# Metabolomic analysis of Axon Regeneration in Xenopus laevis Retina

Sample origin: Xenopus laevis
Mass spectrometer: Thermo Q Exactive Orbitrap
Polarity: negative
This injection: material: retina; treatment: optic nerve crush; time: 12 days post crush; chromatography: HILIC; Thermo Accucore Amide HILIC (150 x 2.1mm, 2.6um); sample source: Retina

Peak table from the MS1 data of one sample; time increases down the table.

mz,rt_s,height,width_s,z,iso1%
119.9459,312,2.8e4,12,-,-
164.0709,312,2.6e4,16,-,-
133.0397,312,2.0e4,24,-,-
155.8648,313,3.9e5,3,-,-
130.9565,313,1.6e5,3,-,-
92.9268,313,1.1e5,12,-,-
154.8678,313,7.5e4,3,-,-
213.8794,313,5.6e4,4,-,-
157.8618,313,5.6e4,3,-,-
256.8220,313,5.6e4,4,-,-
156.8649,313,5.5e4,3,-,-
130.0863,313,3.6e4,21,-,-
91.4906,313,2.8e4,9,-,-
168.9886,313,1.9e4,15,-,-
135.8938,314,4.2e5,5,-,-
145.9227,314,4.1e5,4,1,8
132.9224,314,4.0e5,4,-,-
108.9008,314,3.6e5,4,-,-
286.0812,314,2.9e5,4,-,-
99.9246,314,2.7e5,4,-,-
110.8979,314,2.7e5,4,-,-
173.0844,314,2.6e5,4,1,18
194.9053,314,2.6e5,4,-,-
142.9281,314,2.2e5,4,-,-
148.0065,314,2.0e5,4,-,-
132.8992,314,2.0e5,4,-,-
140.9851,314,1.9e5,5,-,-
208.9342,314,1.9e5,5,-,-
244.0957,314,1.6e5,5,-,-
132.8668,314,1.5e5,6,-,-
150.8886,314,1.4e5,4,-,-
179.8916,314,1.4e5,5,-,-
116.9197,314,1.3e5,4,-,-
137.8908,314,1.3e5,6,-,-
135.9700,314,1.1e5,4,-,-
232.1090,314,1.1e5,4,-,-
182.0220,314,1.1e5,6,-,-
117.9276,314,1.0e5,5,-,-
131.9146,314,9.3e4,4,-,-
156.0559,314,9.0e4,8,-,-
210.9313,314,8.8e4,5,-,-
160.9175,314,8.1e4,4,-,-
206.0125,314,8.0e4,4,-,-
158.9383,314,7.1e4,6,-,-
236.0959,314,7.0e4,4,-,-
250.1117,314,6.9e4,4,-,-
173.9255,314,6.3e4,5,-,-
421.2271,314,5.9e4,4,-,-
145.9304,314,5.8e4,4,-,-
169.8733,314,5.7e4,4,-,-
138.0187,314,5.5e4,4,-,-
246.0928,314,5.2e4,8,-,-
245.9473,314,5.1e4,8,-,-
184.0190,314,5.0e4,6,-,-
307.9902,314,4.9e4,6,-,-
87.7185,314,4.9e4,4,-,-
256.0595,314,4.7e4,4,-,-
68.9944,314,4.7e4,4,-,-
133.9226,314,4.6e4,10,-,-
190.9207,314,4.6e4,7,-,-
128.9319,314,4.6e4,5,-,-
181.8887,314,4.4e4,7,-,-
117.9180,314,4.3e4,6,-,-
114.9330,314,4.1e4,8,-,-
259.9631,314,3.7e4,6,-,-
168.9803,314,3.5e4,6,-,-
182.8338,314,3.1e4,6,-,-
176.8887,314,2.9e4,9,-,-
87.7153,314,2.7e4,4,-,-
182.9880,314,2.7e4,4,-,-
789.4481,314,2.6e4,5,-,-
293.0069,314,2.0e4,10,-,-
87.7205,314,1.9e4,14,-,-
164.8991,314,1.9e4,6,-,-
120.9267,315,4.2e5,4,-,-
158.9903,315,3.5e5,5,-,-
102.9556,315,2.4e5,6,-,-
84.9499,315,2.4e5,5,-,-
202.8917,315,1.9e5,4,-,-
88.0028,315,1.8e5,6,-,-
196.9465,315,1.8e5,14,-,-
103.0137,315,1.8e5,5,-,-
100.0028,315,1.6e5,5,-,-
212.9788,315,1.5e5,6,-,-
260.1407,315,1.4e5,4,-,-
130.0499,315,1.3e5,4,-,-
246.1248,315,1.1e5,4,-,-
162.9816,315,1.1e5,6,-,-
218.9631,315,1.0e5,5,-,-
236.0327,315,1.0e5,7,-,-
192.8628,315,7.4e4,10,-,-
264.1356,315,7.3e4,7,-,-
186.9176,315,7.3e4,15,-,-
113.9251,315,6.8e4,4,-,-
94.9893,315,6.7e4,6,-,-
98.0235,315,6.6e4,9,-,-
381.1604,315,6.5e4,4,-,-
165.0217,315,6.4e4,7,-,-
214.9188,315,6.2e4,3,-,-
162.9021,315,5.0e4,8,-,-
